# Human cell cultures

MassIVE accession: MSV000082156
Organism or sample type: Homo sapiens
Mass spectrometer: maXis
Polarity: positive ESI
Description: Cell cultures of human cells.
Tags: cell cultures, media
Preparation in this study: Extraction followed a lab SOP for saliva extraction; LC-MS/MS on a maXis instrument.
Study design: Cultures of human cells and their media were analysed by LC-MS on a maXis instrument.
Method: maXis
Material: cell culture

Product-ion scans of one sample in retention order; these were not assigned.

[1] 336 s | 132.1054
productMz = { 86.0980,87.1016,111.0182,112.0200,132.1039 };
RelativeIntensity = { 7455,1054,1748,1182,9999 };

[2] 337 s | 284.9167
productMz = { 109.0968,116.9720,151.9896,190.8660,205.9272,230.8674,233.8983,239.8728,243.8863,248.9038,259.9016,261.8937,269.2143,279.9012 };
RelativeIntensity = { 3305,2944,3305,3386,3750,2783,4194,2622,4636,2661,4152,9999,3872,3547 };

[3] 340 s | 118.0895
productMz = { 100.5148,118.0871 };
RelativeIntensity = { 2164,9999 };

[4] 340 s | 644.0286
productMz = { 253.0245,303.1118,367.8369,371.6812,416.9469,424.7700,465.0131,495.7396,538.9537,599.6594,624.3758,640.6086 };
RelativeIntensity = { 4500,1700,8299,4500,5799,4200,6099,3900,5499,1700,9999,7499 };

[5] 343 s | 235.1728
productMz = { 146.1903,156.8841,174.8967,179.1130,210.9196,212.0039,219.1429,220.8763 };
RelativeIntensity = { 1525,2540,5338,8723,5338,4066,9999,4573 };

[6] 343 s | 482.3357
productMz = { 104.1037,147.0782,160.9694,184.0813,193.0785,248.9457,301.2581,375.7088,394.7737,397.4072,400.7182,415.0956,417.8119,420.7520 };
RelativeIntensity = { 5226,4259,4194,9999,4518,2903,2581,2903,2386,5097,5032,4388,2129,4453 };

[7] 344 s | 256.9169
productMz = { 86.0642,117.9610,205.8856,211.1339,215.8901,217.8849,225.8850,228.8966,233.8996,233.9432,234.9496,239.1369,251.9049,253.9105 };
RelativeIntensity = { 2651,3388,1858,2732,5546,1284,1557,2568,9999,1748,1803,2295,3169,1612 };

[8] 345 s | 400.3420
productMz = { 85.0282,124.0832,135.9713,288.0850,342.2731,358.2178,368.8123,368.9945,377.0053,378.0074,378.9967,379.1278,387.0029,400.3369 };
RelativeIntensity = { 1395,2180,1816,1280,2352,1759,1549,1415,2160,6957,2084,1510,1377,9999 };

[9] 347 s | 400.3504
productMz = { 117.9607,141.9807,175.9784,271.7935,338.9867,356.9848,357.4385,359.9899,361.1270,370.0033,375.3025,378.0018,378.9992,400.3455 };
RelativeIntensity = { 3178,2517,3476,2185,2185,2351,2417,2846,2053,3840,2614,4834,2384,9999 };

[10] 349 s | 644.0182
productMz = { 170.9787,281.9358,299.9905,310.1094,310.1917,324.9282,364.9023,580.6294,598.4696,603.3068,625.2470,644.0238 };
RelativeIntensity = { 1188,1947,1056,2475,2079,363,2541,1023,2573,1683,990,9999 };

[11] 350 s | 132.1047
productMz = { 86.1013,91.0117,97.0133,132.1040 };
RelativeIntensity = { 6274,1248,2107,9999 };

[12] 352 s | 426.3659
productMz = { 117.9581,141.1335,206.1999,264.7506,312.2573,341.1751,353.7468,377.3587,385.8060,406.1882,415.2025,424.2573 };
RelativeIntensity = { 9999,7472,6212,4465,6893,6212,5339,6698,5047,6698,6017,8253 };

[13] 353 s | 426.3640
productMz = { 123.0421,160.0432,164.0179,170.1581,227.0971,295.1510,295.8049,297.2099,304.8568,339.7848,379.8090,386.6877,418.4012,426.3605 };
RelativeIntensity = { 890,1227,716,945,749,847,901,825,857,847,814,857,782,9999 };

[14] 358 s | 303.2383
productMz = { 94.0774,107.0904,135.1186,137.1273,219.1291,225.1621,231.1357,240.8826,243.0320,243.2023,261.8922,267.2130,285.2697,288.1500 };
RelativeIntensity = { 6474,9999,6474,5713,6095,6474,5809,6858,6666,5235,7045,6666,6188,5809 };

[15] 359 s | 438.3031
productMz = { 123.0932,211.1704,212.1488,233.1899,240.0907,266.2794,270.8691,284.2944,286.3005,309.8709,319.3166,339.2816,397.0207,438.2967 };
RelativeIntensity = { 801,753,801,829,829,3383,724,1334,734,801,1201,972,705,9999 };

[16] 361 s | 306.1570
productMz = { 169.0319,184.0714,224.0089,240.1022,256.0232,256.9671,258.0119,263.8918,272.9750,281.0165,281.8977,284.0104,293.1382,295.1499 };
RelativeIntensity = { 5068,3213,3891,9999,7421,3801,8056,3122,4978,3076,3982,3349,4433,5971 };

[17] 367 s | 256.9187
productMz = { 115.9704,134.9639,150.0053,174.8752,192.9063,196.9433,215.8950,215.9275,225.8971,233.8965,237.9122,251.9106,251.9465,253.8760 };
RelativeIntensity = { 3603,1680,2737,2086,2059,2439,1870,2141,1355,9999,2168,5283,2086,1626 };

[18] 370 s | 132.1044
productMz = { 86.0986,113.9617,115.9633,132.1006 };
RelativeIntensity = { 5131,1394,1212,9999 };

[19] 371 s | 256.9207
productMz = { 149.0979,185.1589,189.8680,194.9968,197.1865,212.9239,215.8847,230.8923,233.8998,234.9731,235.8905,236.9895,237.2179,252.9144 };
RelativeIntensity = { 3676,2206,3530,4951,3921,3628,4509,3283,9999,3430,7695,3430,3481,3823 };

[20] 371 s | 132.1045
productMz = { 86.0985,100.0151,111.0170,112.9702,113.9671,114.9655,115.9642,121.0393,132.1021 };
RelativeIntensity = { 2517,2423,2328,1330,1828,1639,2756,2588,9999 };

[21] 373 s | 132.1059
productMz = { 85.9635,86.1007,111.0220,115.9747,132.1033 };
RelativeIntensity = { 1537,2978,1600,348,9999 };

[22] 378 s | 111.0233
productMz = { 79.0192,83.9997,88.0033,88.0317,89.0034,91.0093,97.0117,98.9624,109.0206 };
RelativeIntensity = { 3786,3188,3952,5380,3188,2491,9999,2093,498 };

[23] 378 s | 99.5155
productMz = { 88.0222,91.0285,97.0112,98.0053 };
RelativeIntensity = { 2268,9999,5156,3298 };

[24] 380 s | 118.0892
productMz = { 118.0710,118.0878 };
RelativeIntensity = { 2376,9999 };

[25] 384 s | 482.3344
productMz = { 191.1249,216.0631,218.8667,260.9164,312.8248,341.3051,342.3126,343.3210,368.7685,461.2940,464.2927,470.0300,480.3436,482.3287 };
RelativeIntensity = { 1407,1675,1139,1240,1122,9999,3183,1423,2160,1323,2160,1122,1290,9247 };

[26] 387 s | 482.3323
productMz = { 125.0001,142.0273,179.0414,240.0986,291.8072,328.8791,336.9156,341.3076,376.0844,386.1341,394.7734,432.1922,479.3424,480.3451 };
RelativeIntensity = { 2290,3054,2556,4580,2137,2939,2634,4274,2252,2405,2480,2634,2252,9999 };

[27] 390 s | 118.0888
productMz = { 117.9620,118.0888,118.1257 };
RelativeIntensity = { 2414,9999,1078 };

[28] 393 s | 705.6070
productMz = { 105.9804,184.0737,205.0193,221.1144,287.0165,308.0775,342.8754,351.9521,358.9531,466.6677,490.8007,605.6135,662.2233,682.9205 };
RelativeIntensity = { 1113,9999,1897,1340,1711,1402,1092,1216,1340,1237,1278,1340,1340,1278 };

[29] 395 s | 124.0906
productMz = { 105.9354,110.0200 };
RelativeIntensity = { 6079,9999 };

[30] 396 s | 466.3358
productMz = { 155.0074,208.9321,246.7893,289.0102,294.3074,295.3116,312.3318,313.3341,315.0120,392.2788,405.7871,427.9773,449.3519,464.3861 };
RelativeIntensity = { 4021,4442,7089,5077,9999,3545,3755,2856,4284,3438,4656,3493,3386,2962 };

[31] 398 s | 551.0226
productMz = { 95.0082,118.9600,321.1689,385.8893,435.2845,441.8006,446.7139,473.2905,489.2856,526.9847,528.4846,529.9802,537.0020,549.4041 };
RelativeIntensity = { 2705,3913,2491,2597,2988,2776,3310,2348,2419,2313,3630,2954,9999,2348 };

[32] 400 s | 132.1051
productMz = { 86.0972,90.5069,99.5134,100.5119 };
RelativeIntensity = { 9999,1697,3620,1493 };

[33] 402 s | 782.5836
productMz = { 148.8939,184.0758,185.0746,187.0726,219.1038,279.2821,299.0804,350.8362,440.7054,599.5098,616.5045,629.7610,738.5034,780.5925 };
RelativeIntensity = { 442,9999,643,442,598,455,552,494,663,715,481,565,559,442 };

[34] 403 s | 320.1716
productMz = { 125.0002,165.0226,210.9132,223.9986,239.9885,240.0968,242.0178,245.9312,256.0171,258.0199,258.1061,309.1589,312.0329,315.0495 };
RelativeIntensity = { 3003,3462,3073,4804,3003,4665,4204,3852,5161,8124,3462,9999,3886,3569 };

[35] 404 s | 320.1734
productMz = { 116.9865,196.9615,200.9443,240.1026,250.2610,256.0233,258.0188,267.2646,272.9904,275.9849,296.1181,309.1658,314.0338,316.0396 };
RelativeIntensity = { 5859,4372,3720,7675,3767,8046,7533,6464,8280,3859,3952,4326,9999,6557 };

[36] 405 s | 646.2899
productMz = { 104.1084,178.9702,183.0287,279.9772,289.9806,348.0237,354.8852,479.7882,489.4054,507.1106,546.3539,589.3074,644.0091,644.2811 };
RelativeIntensity = { 9999,3675,3514,4810,3297,4054,5081,3946,3082,4432,5838,3136,6057,4703 };

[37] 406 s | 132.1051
productMz = { 90.5085,99.5106,108.5189,109.3841,109.5158,113.9636,114.9515,132.1025 };
RelativeIntensity = { 3203,4221,3174,389,2275,2215,2634,9999 };

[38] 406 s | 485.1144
productMz = { 163.0182,171.0679,217.8704,226.0447,250.2697,283.0461,299.0838,373.7161,384.1314,393.2726,415.3698,421.1783,477.9900,482.4933 };
RelativeIntensity = { 6609,9999,5847,9913,6269,7288,7288,6101,8812,7030,5675,9405,5675,5000 };

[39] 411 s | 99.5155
productMz = { 89.5053,96.7329,97.0108,98.0074 };
RelativeIntensity = { 9647,5043,9999,9379 };

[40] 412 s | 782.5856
productMz = { 113.0973,136.0779,142.9352,146.9807,170.0669,184.0731,185.0882,249.1391,554.5002,572.3812,599.5004,674.3437,773.5922,782.5795 };
RelativeIntensity = { 484,502,459,496,533,9999,1047,521,606,447,643,716,582,4807 };

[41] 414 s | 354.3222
productMz = { 114.0459,117.0790,123.0431,147.1190,148.0822,166.9962,172.1572,264.2830,313.2980,325.1593,331.3005,332.2989,333.2985,351.8321 };
RelativeIntensity = { 2492,3051,2678,2025,3208,3115,2118,3520,2118,2741,9999,1993,3022,3830 };

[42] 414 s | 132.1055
productMz = { 86.1008,98.5101,114.9562 };
RelativeIntensity = { 9999,3800,7202 };

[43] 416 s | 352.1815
productMz = { 170.9892,184.0711,190.0091,203.0212,263.2514,265.0375,281.1068,287.2023,293.1242,310.1464,312.1533,329.1567,331.2973,350.2198 };
RelativeIntensity = { 3979,5075,3350,3246,3035,3035,5652,3455,3559,4136,4605,9999,5131,3298 };

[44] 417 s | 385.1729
productMz = { 177.0168,187.0082,189.0031,191.0045,209.0092,211.0238,215.0184,217.0269,237.0409,241.0503,271.0984,277.0597,383.1667,385.1717 };
RelativeIntensity = { 4431,3977,9999,3296,3154,6137,3408,3977,4062,3352,3608,3095,4687,3693 };

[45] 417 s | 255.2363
productMz = { 83.0886,85.1046,109.1000,111.0821,125.1364,139.1521,145.1297,163.1481,168.1459,173.9860,177.1597,206.9795,237.2201,249.9099 };
RelativeIntensity = { 6752,5478,9999,7387,6113,4521,6689,5351,5732,5541,4585,6240,9872,4714 };

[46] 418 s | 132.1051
productMz = { 86.1000,109.0178,112.0198,132.1036 };
RelativeIntensity = { 3193,2434,5234,9999 };

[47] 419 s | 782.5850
productMz = { 184.0741,782.5787 };
RelativeIntensity = { 9999,2436 };

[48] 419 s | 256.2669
productMz = { 92.1154,113.9645,115.9645,122.1028,135.1154,137.1044,177.1625,189.1650,199.0859,216.1316,233.9025,249.8501,251.9162,256.2645 };
RelativeIntensity = { 1031,1161,817,900,1007,806,1220,1031,829,924,2180,1102,1528,9999 };

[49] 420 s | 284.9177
productMz = { 95.0859,157.0973,161.1348,185.1345,197.1286,202.8661,210.8965,211.1441,226.9739,239.2805,244.8807,255.2114,261.8922,263.8777 };
RelativeIntensity = { 2202,3481,2291,4523,2291,2173,2142,2856,2558,2262,2707,9999,5566,2142 };

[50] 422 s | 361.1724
productMz = { 153.0255,185.0094,189.0036,191.0359,197.0087,203.0144,205.0202,211.0233,229.0336,243.0426,247.0921,267.0766,293.0896,319.1180 };
RelativeIntensity = { 3125,5924,5623,4048,3064,3719,5657,4167,9999,3215,4522,4345,3958,3125 };

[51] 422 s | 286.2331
productMz = { 105.0712,107.0852,161.0950,174.1483,185.1385,215.8944,233.8991,255.2014,256.2126,258.8795,259.2909,262.8943,263.8955,286.2347 };
RelativeIntensity = { 6762,6406,6762,6899,6620,9999,4648,9999,5703,5141,7465,6127,5141,8661 };

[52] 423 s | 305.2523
productMz = { 132.9297,145.1054,147.1227,149.1024,170.0944,179.0047,181.0236,208.1428,221.1551,222.1549,235.1664,245.2274,287.2292,287.2533 };
RelativeIntensity = { 4384,4757,4811,5665,4276,5508,5130,5184,7486,6416,4384,7589,9999,6573 };

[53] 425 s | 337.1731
productMz = { 166.0211,174.9924,181.0293,183.0306,185.0143,190.9967,212.9852,218.8655,219.0321,239.0766,253.0640,267.1940,283.0811,335.1425 };
RelativeIntensity = { 6026,4589,6575,4040,9999,4040,5685,4314,5754,6437,4930,3970,4656,6986 };

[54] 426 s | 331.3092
productMz = { 99.0607,109.1012,121.0889,161.1337,201.0973,203.1824,215.1757,217.1929,237.9036,258.8577,313.1289,313.2490,313.2945,314.0258 };
RelativeIntensity = { 5000,3472,4376,4096,5414,5555,3472,5000,5483,5205,5692,9999,5692,4235 };

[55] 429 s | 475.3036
productMz = { 96.0893,184.0781,194.9819,251.0436,253.0551,261.7773,307.1143,336.1671,363.1690,395.1872,419.2432,420.2307,453.2466,472.3876 };
RelativeIntensity = { 5652,5814,4185,6683,4292,3043,7333,2337,6305,5542,9999,6683,2879,3153 };

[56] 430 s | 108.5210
productMz = { 91.1996,98.0135,99.5100,108.5204 };
RelativeIntensity = { 911,2910,8100,9999 };

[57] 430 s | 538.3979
productMz = { 104.1096,105.1037,184.0727,197.0572,258.1080,355.3190,475.3675,476.7311,488.0544,503.0316,505.6685,521.3768,535.3824,536.4097 };
RelativeIntensity = { 9265,2101,9999,1891,2783,2153,1864,2073,2073,1732,1759,1838,1943,1759 };

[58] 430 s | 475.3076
productMz = { 104.9532,179.0255,250.8931,251.0469,307.1021,327.1323,357.9627,363.1682,364.1809,399.8869,419.2333,420.2510,464.3306,464.8391 };
RelativeIntensity = { 1736,1045,1322,9999,9291,1084,1460,4004,1736,1932,8598,1341,1045,1697 };

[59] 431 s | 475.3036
productMz = { 183.0392,251.0476,256.9329,264.2595,279.0481,307.1078,324.1300,348.0836,349.1845,363.1686,364.1747,419.2326,420.2292,473.3679 };
RelativeIntensity = { 1476,9999,1434,1968,2008,4201,1413,2029,1639,4570,2069,4692,1803,2029 };

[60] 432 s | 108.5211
productMz = { 76.9369,98.0140,100.0140,101.0124 };
RelativeIntensity = { 4348,9999,5942,5507 };

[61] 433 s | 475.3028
productMz = { 181.0792,195.9445,209.8947,251.0464,252.0529,285.0873,307.1071,325.1203,333.8126,357.8199,363.1718,364.1763,419.2422,420.2336 };
RelativeIntensity = { 3222,2250,2522,5746,4072,2431,9574,3676,3283,2250,7201,4863,9999,4741 };

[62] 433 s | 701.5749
productMz = { 184.0735,185.0791,186.0880,196.9733,291.9136,321.2510,472.7330,559.6389,563.5313,659.2966,660.2858,661.2864 };
RelativeIntensity = { 9999,680,662,585,538,467,780,449,437,1601,1188,762 };

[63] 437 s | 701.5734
productMz = { 125.0065,184.0727,599.6686 };
RelativeIntensity = { 482,9999,410 };

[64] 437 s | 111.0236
productMz = { 97.0074,100.0175,104.9521,109.0221 };
RelativeIntensity = { 9999,5810,4797,8647 };

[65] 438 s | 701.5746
productMz = { 184.0743,185.0754 };
RelativeIntensity = { 9999,446 };

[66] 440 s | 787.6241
productMz = { 184.0739,185.0752,784.5850,785.5815,787.6155 };
RelativeIntensity = { 9999,1444,2551,1194,1533 };

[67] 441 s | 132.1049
productMz = { 86.1004,91.9668,100.0140,111.0234,114.9523,115.0682,116.9713,117.9589,132.1026 };
RelativeIntensity = { 9374,1473,5180,4419,848,3125,4509,1428,9999 };

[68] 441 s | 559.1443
productMz = { 205.0464,223.0558,225.0403,269.0031,286.0027,299.2625,345.0532,357.0771,369.3421,371.1136,394.1153,429.7617,525.6898,537.1750 };
RelativeIntensity = { 9999,6972,7778,7276,9193,9695,8281,8988,8690,8182,9497,7375,8585,9093 };

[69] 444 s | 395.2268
productMz = { 170.9965,189.0036,199.0273,331.1841,349.1880,350.1883,351.1922,354.1896,367.1995,368.2012,369.1940,372.2032,374.1966,390.2102 };
RelativeIntensity = { 2566,3044,2259,3437,5063,1972,4379,2208,5263,1963,3393,9999,3786,1562 };

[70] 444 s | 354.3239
productMz = { 97.0413,160.0457,181.1500,195.1027,205.0562,239.2149,242.0772,273.1423,281.1614,331.3038,332.3150,336.1978,351.1886,354.3208 };
RelativeIntensity = { 1443,1592,1227,1725,945,1045,1725,1210,1011,5522,2355,1078,978,9999 };

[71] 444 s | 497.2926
productMz = { 90.0573,145.0122,184.0685,257.0710,309.2148,325.0881,373.2706,379.1441,391.0328,441.2227,442.2221,455.2187,467.1252,495.0673 };
RelativeIntensity = { 4871,3667,3869,4220,3967,5123,3818,4621,3818,4321,4321,4972,9999,4068 };

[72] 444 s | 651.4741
productMz = { 137.0556,174.9985,207.0614,229.0879,312.1745,313.1518,323.2464,349.1855,351.1791,367.2084,372.2006,373.2025,395.2252,651.4832 };
RelativeIntensity = { 2295,2693,2646,2248,2483,2248,2248,3371,3886,5151,9999,2717,4426,2272 };

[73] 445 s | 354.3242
productMz = { 128.0524,147.1211,160.1254,174.8952,184.0722,274.9045,313.2951,328.8342,330.8213,331.3053,332.3065,349.3199,351.8334,354.3196 };
RelativeIntensity = { 2372,1076,1614,1174,2053,2152,2225,1589,440,9999,4231,3618,1369,1809 };

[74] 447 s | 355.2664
productMz = { 95.0159,115.9657,131.0820,147.0891,174.0577,184.0750,217.0663,293.1372,313.2976,331.3048,332.3061,337.3065,353.2432,355.2675 };
RelativeIntensity = { 2846,2780,3086,3322,2881,2575,2135,2474,2407,9999,4204,2135,2881,8407 };

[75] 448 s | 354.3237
productMz = { 99.0600,123.0831,131.0896,149.1010,167.0135,184.0797,231.2085,290.8139,295.0920,307.7900,315.8082,331.2979,333.3125,338.3376 };
RelativeIntensity = { 6098,4405,4801,4574,4121,8983,5646,5534,4574,4517,4574,9999,4349,6494 };

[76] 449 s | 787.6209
productMz = { 184.0737,185.0792,783.5701,784.5820,784.6424,785.5884 };
RelativeIntensity = { 9999,578,494,2502,438,1315 };

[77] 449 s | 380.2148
productMz = { 170.9909,174.9894,181.0490,185.0111,189.0055,209.0806,213.0529,339.1826,340.1957,341.1798,357.1913,358.1938,359.1899,380.2097 };
RelativeIntensity = { 1761,2486,2176,2539,4714,1678,1575,9999,1916,4672,7387,3420,5131,1658 };

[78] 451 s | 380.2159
productMz = { 133.0028,174.9920,176.9800,185.0104,189.0112,195.0749,199.0309,262.2596,337.1603,339.1830,341.1751,357.2006,358.2056,359.1943 };
RelativeIntensity = { 2361,3193,1944,2344,3125,2135,3906,2031,2065,4357,2048,9999,2551,3801 };

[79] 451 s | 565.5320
productMz = { 136.0413,157.1227,211.1505,245.1932,246.0736,281.2969,300.3082,309.3300,310.1688,310.3081,311.3150,327.3415,365.1514,563.3811 };
RelativeIntensity = { 3759,2506,2667,2538,2924,5239,3791,2570,2763,9999,3085,5398,3245,2603 };

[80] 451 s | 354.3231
productMz = { 147.0838,161.0970,234.1773,263.1167,289.2390,309.1187,313.3051,329.8720,331.2999,332.2980,349.2999,354.3217 };
RelativeIntensity = { 2617,2025,3957,1806,1308,1869,3364,2990,9999,1838,2461,3706 };

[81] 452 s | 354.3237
productMz = { 99.0607,118.0766,133.9749,184.0746,252.2843,283.2579,285.2545,295.2745,319.1393,330.1602,331.3000,332.3094,333.3085,336.1046 };
RelativeIntensity = { 1878,1473,1749,1178,2302,1492,1915,1528,1178,1068,9999,1952,1086,1380 };

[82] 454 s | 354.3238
productMz = { 95.0151,117.0778,162.0340,186.0820,191.1214,192.1817,253.0630,264.1285,313.2917,331.3050,332.2959,334.0024,339.2823,349.3009 };
RelativeIntensity = { 2207,1968,2021,1782,2739,2048,1701,2287,3059,9999,5532,2712,2261,2420 };

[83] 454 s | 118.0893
productMz = { 115.9625,118.0879 };
RelativeIntensity = { 713,9999 };

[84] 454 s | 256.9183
productMz = { 95.0195,115.9603,139.9893,173.9735,197.1247,204.8722,210.8804,230.8898,233.8957,233.9423,234.9097,235.8895,251.9140,256.9220 };
RelativeIntensity = { 2595,2341,2881,3069,2215,2595,3354,2627,3354,2436,2973,2690,9999,5854 };

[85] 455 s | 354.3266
productMz = { 115.9649,123.0816,147.0892,185.0782,199.1460,253.2889,264.2807,270.9696,284.9893,309.1178,313.2943,331.3022,332.3052,338.2629 };
RelativeIntensity = { 3139,2426,1682,2007,2200,1715,1715,1908,1391,2232,4852,9999,3816,2265 };

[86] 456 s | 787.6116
productMz = { 184.0737,185.0738,783.5740,784.5728,785.5827 };
RelativeIntensity = { 9999,750,460,1123,1289 };

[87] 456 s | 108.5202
productMz = { 89.0129,97.7948,98.0192,99.5138,99.6412,108.5192 };
RelativeIntensity = { 3415,458,4790,9999,708,7328 };

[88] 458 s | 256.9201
productMz = { 116.9780,139.9871,140.9939,165.0931,184.8734,189.9782,192.8770,215.8972,215.9231,217.8846,233.9015,234.8874,251.9139,252.9079 };
RelativeIntensity = { 3195,2783,3093,2027,3025,2406,3813,1581,1615,1443,9999,3093,2578,412 };

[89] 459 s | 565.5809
productMz = { 169.0129,180.8991,235.1969,281.2932,282.2792,299.3081,301.9903,309.3219,310.3088,311.3080,328.3427,337.2530,539.7953,563.3667 };
RelativeIntensity = { 1599,1253,1311,1858,4148,1685,1628,1483,9999,2305,1109,1397,1354,1268 };

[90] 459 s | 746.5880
productMz = { 184.0763,185.0867,311.2662,343.7725,347.1434,385.2124,385.2362,402.7842,468.2058,497.3599,527.3791,605.5671,661.7395,697.6587 };
RelativeIntensity = { 9999,668,804,704,732,596,741,777,732,587,858,677,958,668 };

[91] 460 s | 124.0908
productMz = { 123.1000,124.0364,124.0885 };
RelativeIntensity = { 1104,1258,9999 };
